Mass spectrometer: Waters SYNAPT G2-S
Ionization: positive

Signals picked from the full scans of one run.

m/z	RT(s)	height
234.915	281	3.0e4
332.891	281	2.2e4
176.874	281	1.4e4
528.842	281	1.2e4
626.817	281	1.0e4
334.889	281	6.2e3
430.867	281	5.0e3
316.917	281	3.7e3
392.902	281	3.6e3
512.868	281	3.4e3
178.872	281	2.9e3
610.844	281	2.8e3
218.941	281	2.6e3
414.893	281	2.0e3
372.825	281	1.6e3
568.776	281	1.2e3
650.781	281	7.7e2
294.926	282	1.7e3
318.915	282	7.5e2
653.356	283	1.1e3
281.087	283	1.1e3
164.970	283	7.4e2
375.093	283	7.3e2
779.142	284	2.3e3
439.168	284	1.4e3
160.900	284	1.1e3
705.124	284	9.7e2
376.927	284	9.4e2
326.374	284	6.9e2
800.238	286	6.8e2
229.153	288	6.7e2
801.238	290	7.2e2
140.000	292	1.1e3
758.213	295	3.9e3
686.193	296	1.6e3
761.211	297	1.1e3
174.111	299	8.4e2
832.231	300	2.8e3
759.213	300	2.6e3
160.095	303	3.5e3
486.497	304	2.5e3
834.229	304	1.8e3
204.121	307	2.6e3
835.229	308	1.0e3
256.962	312	9.7e2
208.167	314	8.4e2
799.239	315	9.7e2
201.932	318	6.7e2
126.021	319	5.4e3
185.958	319	1.6e3
833.235	319	1.1e3
129.137	319	6.7e2
169.984	320	6.9e3
359.120	320	1.1e3
423.194	320	1.0e3
265.112	320	8.1e2
186.993	321	3.1e4
268.995	321	2.6e4
104.991	321	2.2e4
515.001	321	9.0e3
432.999	321	8.6e3
128.952	321	6.9e3
344.980	321	4.9e3
292.956	321	4.5e3
284.969	321	3.2e3
262.978	321	2.9e3
202.967	321	2.1e3
120.965	321	1.6e3
448.972	321	1.4e3
144.926	321	1.3e3
508.984	321	1.2e3
374.957	321	1.0e3
253.046	321	9.7e2
308.930	321	8.6e2
174.122	322	1.9e3
360.954	322	9.7e2
248.146	329	8.8e2
141.064	332	1.0e3
204.132	339	1.3e3
127.038	343	2.8e3
325.049	343	1.2e3
363.004	343	1.1e3
303.067	343	7.5e2
123.054	344	1.5e3
761.211	344	1.3e3
311.156	346	1.4e3
245.158	352	7.7e2
143.080	357	4.0e4
835.232	359	1.2e3
160.106	359	1.0e3
207.110	359	6.7e2
338.082	363	4.3e3
162.053	363	1.7e3
799.237	366	7.1e2
271.137	369	2.4e3
285.331	373	6.7e2
761.209	377	1.7e3
162.110	381	8.3e4
103.038	381	4.9e3
102.090	381	1.4e3
132.075	382	7.0e3
836.226	385	7.2e2
297.141	395	5.6e4
192.100	395	1.0e3
253.151	395	6.8e2
146.091	398	9.6e3
687.192	399	1.0e3
834.228	400	2.6e3
459.469	400	1.3e3
381.074	403	1.9e3
365.101	405	2.8e3
229.152	406	4.5e3
762.208	412	1.1e3
231.167	413	1.0e3
217.127	416	2.7e3
760.210	421	3.4e3
146.116	421	1.1e3
762.209	421	6.9e2
160.131	431	5.8e3
217.152	438	1.6e3
836.226	439	7.4e2
342.150	448	8.9e2
835.233	449	9.8e2
267.131	451	1.4e5
266.156	452	9.1e2
208.167	454	9.8e2
365.101	455	1.4e3
381.074	455	1.4e3
835.228	457	1.5e3
182.079	460	1.7e3
446.129	460	1.1e3
136.061	460	1.0e3
471.176	460	9.2e2
832.229	461	3.8e3
315.080	461	2.2e3
299.107	461	2.0e3
375.094	461	1.9e3
401.115	461	1.7e3
385.142	461	1.3e3
359.120	461	1.2e3
573.187	461	1.1e3
423.193	461	8.5e2
402.093	461	7.3e2
759.212	462	4.3e3
487.151	462	8.4e2
196.095	464	9.0e2
762.208	466	7.7e2
758.211	467	5.5e3
685.194	476	3.2e3
835.229	482	1.1e3
686.192	488	2.3e3
835.235	488	9.8e2
290.155	490	1.1e3
299.106	491	1.4e3
610.176	491	1.4e3
687.192	497	9.8e2
276.141	499	1.4e3
762.210	512	8.0e2
761.210	518	1.9e3
423.193	521	8.3e2
745.258	521	7.8e2
659.222	522	7.9e2
487.151	522	7.5e2
573.187	526	7.9e2
833.230	527	3.0e3
359.119	532	8.2e2
385.141	532	7.9e2
203.148	544	3.5e3
401.115	554	1.3e3
315.080	555	2.0e3
835.235	555	9.2e2
268.101	555	7.0e2
810.365	559	8.2e2
164.090	559	7.7e2
136.060	561	1.6e3
118.085	561	8.3e2
203.148	562	1.0e3
762.207	565	7.5e2
225.121	566	1.1e3
610.176	571	1.4e3
573.186	573	7.5e2
315.080	574	2.1e3
401.115	574	1.3e3
299.106	575	1.8e3
487.151	576	7.9e2
385.142	577	7.9e2
336.890	582	1.5e3
438.836	582	1.0e3
280.961	583	4.6e3
416.854	583	3.6e3
182.985	583	1.5e3
454.810	583	1.2e3
318.916	583	6.9e2
158.949	585	8.9e2
302.942	586	1.2e3
836.226	588	6.8e2
836.229	597	7.4e2
638.293	599	8.8e2
284.328	605	1.2e3
835.228	616	1.2e3
254.099	624	1.1e3
487.150	625	8.8e2
299.146	627	8.0e2
471.177	628	7.7e2
810.365	629	8.3e2
724.330	631	8.0e2
487.153	633	8.9e2
279.090	641	8.6e2
164.090	648	8.3e2
118.085	651	8.1e2
610.176	655	1.3e3
226.105	661	3.2e3
659.222	661	1.0e3
712.371	663	1.5e3
126.053	663	7.4e2
761.211	665	1.4e3
297.141	680	4.7e4
810.365	680	6.7e2
459.469	681	1.0e3
252.106	681	8.4e2
724.330	682	9.4e2
304.296	683	1.6e4
136.060	683	2.9e3
643.248	683	1.2e3
316.083	683	7.1e2
385.142	684	2.1e3
659.219	684	1.0e3
831.295	684	8.6e2
760.211	685	2.5e3
268.101	685	1.4e3
557.213	685	1.1e3
313.136	685	7.9e2
401.115	686	2.4e3
471.177	686	1.2e3
815.320	686	7.7e2
236.146	687	1.1e3
283.126	687	9.5e2
745.259	687	9.1e2
729.285	688	9.0e2
573.187	689	1.4e3
362.365	689	1.3e3
152.055	689	9.1e2
762.204	689	7.6e2
240.229	689	7.3e2
612.174	689	6.9e2
315.080	690	3.7e3
305.300	690	3.5e3
300.110	690	7.7e2
213.071	692	7.0e2
487.151	693	1.8e3
659.223	693	1.1e3
375.094	693	1.0e3
299.146	693	9.8e2
810.367	694	7.5e2
762.211	694	7.0e2
833.231	698	1.5e3
686.196	706	1.2e3
659.223	712	1.1e3
300.110	713	6.6e2
745.257	714	8.2e2
252.107	714	7.5e2
299.107	728	4.0e3
236.147	728	7.0e2
573.190	729	9.0e2
152.055	732	8.5e2
487.151	741	1.4e3
359.120	741	7.5e2
375.094	744	8.1e2
213.071	744	7.3e2
552.258	744	7.0e2
724.329	745	9.9e2
182.265	746	1.1e3
115.322	748	1.3e3
115.871	748	1.2e3
115.385	748	1.1e3
810.366	748	9.1e2
182.315	748	7.8e2
116.307	748	7.1e2
182.220	749	1.7e3
182.023	749	1.6e3
182.231	749	1.4e3
182.782	749	1.2e3
182.157	749	1.2e3
115.519	749	1.2e3
115.253	749	1.0e3
115.215	749	1.0e3
182.202	749	9.6e2
115.959	749	9.1e2
115.480	749	8.7e2
115.180	749	7.4e2
115.302	750	1.8e3
115.344	750	1.8e3
115.365	750	1.6e3
182.055	750	1.6e3
115.271	750	1.4e3
115.948	750	1.4e3
182.178	750	1.3e3
182.826	750	1.3e3
115.376	750	1.2e3
182.164	750	1.2e3
115.282	750	1.2e3
115.443	750	1.1e3
115.398	750	1.1e3
115.293	750	9.6e2
115.502	750	9.0e2
182.251	750	9.0e2
115.210	750	7.7e2
182.996	750	7.4e2
181.953	750	6.8e2
115.783	751	2.0e3
115.829	751	1.9e3
115.884	751	1.5e3
115.312	751	1.4e3
115.427	751	1.4e3
115.417	751	1.4e3
115.277	751	1.3e3
115.446	751	1.2e3
115.847	751	1.2e3
182.144	751	1.2e3
182.236	751	1.2e3
115.516	751	1.2e3
182.767	751	1.1e3
115.235	751	1.1e3
182.104	751	1.1e3
115.331	751	1.1e3
115.335	751	1.1e3
115.544	751	9.3e2
115.221	751	9.3e2
182.496	751	8.4e2
182.364	751	8.3e2
115.526	751	7.4e2
115.327	752	1.8e3
182.653	752	1.6e3
115.297	752	1.6e3
182.758	752	1.5e3
115.456	752	1.2e3
115.359	752	1.2e3
182.888	752	1.1e3
115.288	752	1.1e3
182.919	752	1.1e3
115.205	752	1.0e3
115.229	752	1.0e3
116.335	752	9.7e2
118.302	752	8.8e2
115.917	752	8.6e2
115.438	752	8.5e2
181.987	752	8.4e2
182.488	752	7.9e2
181.945	752	7.6e2
182.778	753	2.3e3
115.687	753	2.3e3
115.708	753	2.2e3
115.890	753	2.1e3
115.795	753	2.0e3
115.841	753	2.0e3
115.729	753	1.9e3
182.642	753	1.8e3
182.620	753	1.7e3
115.568	753	1.5e3
182.115	753	1.5e3
115.389	753	1.4e3
115.411	753	1.4e3
115.452	753	1.4e3
182.563	753	1.3e3
182.502	753	1.3e3
115.758	753	1.3e3
115.671	753	1.2e3
182.138	753	1.2e3
182.069	753	1.2e3
182.523	753	1.2e3
115.422	753	1.1e3
115.249	753	1.1e3
115.370	753	1.1e3
182.226	753	1.0e3
115.901	753	9.9e2
182.898	753	9.8e2
182.733	753	9.5e2
182.297	753	9.5e2
182.943	753	9.1e2
115.978	753	8.9e2
182.870	753	7.5e2
182.401	753	7.1e2
115.660	754	2.5e3
115.787	754	2.3e3
182.614	754	2.3e3
182.691	754	1.9e3
182.718	754	1.9e3
115.649	754	1.8e3
182.748	754	1.7e3
115.720	754	1.7e3
182.667	754	1.7e3
182.808	754	1.6e3
182.123	754	1.6e3
115.317	754	1.6e3
182.791	754	1.5e3
182.883	754	1.5e3
115.677	754	1.4e3
115.834	754	1.4e3
182.817	754	1.3e3
115.380	754	1.2e3
